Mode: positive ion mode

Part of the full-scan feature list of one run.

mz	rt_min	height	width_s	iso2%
408.170	3.77	1.8e2	4	-
595.143	3.78	1.3e2	5	-
582.137	3.80	3.9e3	4	5
1161.262	3.80	4.1e2	3	24
1741.395	3.80	3.5e2	3	-
580.125	3.80	3.1e2	4	-
563.122	3.80	2.5e2	4	-
1214.170	3.80	1.2e2	4	46
1215.189	3.80	1.2e2	4	-
579.120	3.81	2.4e2	5	-
613.122	3.81	2.4e2	5	-
581.701	3.81	1.0e2	3	-
597.133	3.81	1.0e2	4	-
603.119	3.81	1.1e2	4	-
406.156	3.86	1.4e2	13	-
422.144	3.87	9.2e1	3	-
565.135	3.89	3.1e3	3	-
723.069	3.92	2.7e2	4	-
209.146	3.92	1.0e2	3	-
385.119	3.92	9.4e1	4	-
612.148	3.93	3.4e3	3	6
449.096	3.93	3.3e2	4	-
610.139	3.93	2.7e2	4	-
643.131	3.93	2.1e2	3	-
665.058	3.93	1.3e2	5	-
1275.210	3.93	9.3e1	3	-
664.059	3.94	1.6e2	4	-
609.131	3.94	1.6e2	3	-
515.129	3.95	1.3e2	3	-
727.189	3.97	3.1e2	3	-
757.196	3.97	9.2e1	3	-
337.047	4.01	1.7e2	5	-
337.044	4.02	1.8e2	4	-
652.788	4.03	1.5e2	3	-
587.127	4.05	1.1e2	5	-
245.180	4.06	2.5e2	4	-
1183.191	4.06	1.2e2	3	-
1975.965	4.06	1.2e2	2	-
565.094	4.07	6.9e3	2	-
566.138	4.07	5.0e3	4	4
547.127	4.07	6.4e2	3	-
1693.413	4.07	6.0e2	2	-
1129.272	4.07	5.4e2	3	24
565.705	4.07	3.5e2	2	-
565.818	4.07	3.4e2	2	-
1696.416	4.07	1.2e2	3	-
957.111	4.08	1.1e2	2	-
956.102	4.08	9.7e1	3	-
340.062	4.09	8.1e2	4	-
341.070	4.10	1.7e2	3	-
730.029	4.10	1.6e2	3	-
437.980	4.11	9.5e1	4	-
611.149	4.12	1.1e2	5	-
449.086	4.13	2.6e3	3	-
450.098	4.13	7.7e2	3	-
448.087	4.13	1.5e2	4	-
547.134	4.17	1.3e2	4	-
181.044	4.19	1.3e2	3	-
159.099	4.19	9.5e1	4	-
595.145	4.22	3.1e3	4	-
597.159	4.22	2.7e2	2	-
655.174	4.24	1.2e2	3	-
236.172	4.25	5.8e2	4	-
235.544	4.25	1.1e2	3	-
596.153	4.29	3.9e3	4	5
649.066	4.29	1.6e2	4	-
617.131	4.29	1.5e2	5	-
1243.207	4.29	1.3e2	3	-
433.102	4.30	5.1e2	3	-
648.063	4.30	2.0e2	5	-
480.206	4.34	1.2e3	3	-
179.065	4.39	1.7e2	3	-
197.075	4.39	1.0e2	3	-
757.176	4.40	4.6e3	3	10
787.181	4.42	7.6e3	3	9
626.163	4.42	4.0e3	4	6
482.224	4.42	9.1e2	3	9
463.109	4.43	2.3e2	4	-
819.175	4.43	1.2e2	4	-
1411.343	4.43	1.2e2	3	-
678.073	4.44	1.4e2	4	-
647.138	4.44	1.1e2	4	-
679.079	4.44	1.1e2	4	-
535.132	4.45	2.0e2	3	-
480.207	4.46	1.0e3	3	-
496.209	4.49	1.3e2	3	-
482.222	4.50	6.6e2	3	7
683.124	4.53	1.5e3	3	9
653.120	4.53	2.0e2	4	-
715.113	4.53	1.2e2	5	-
682.126	4.53	1.0e2	4	-
279.163	4.54	1.5e2	3	-
596.155	4.54	9.9e1	5	-
433.101	4.56	5.8e2	3	7
158.958	4.58	1.2e2	21	-
347.160	4.63	2.3e2	4	-
595.145	4.63	1.0e2	9	-
340.072	4.64	1.2e2	3	-
503.173	4.66	1.2e3	4	7
311.122	4.66	3.7e2	3	-
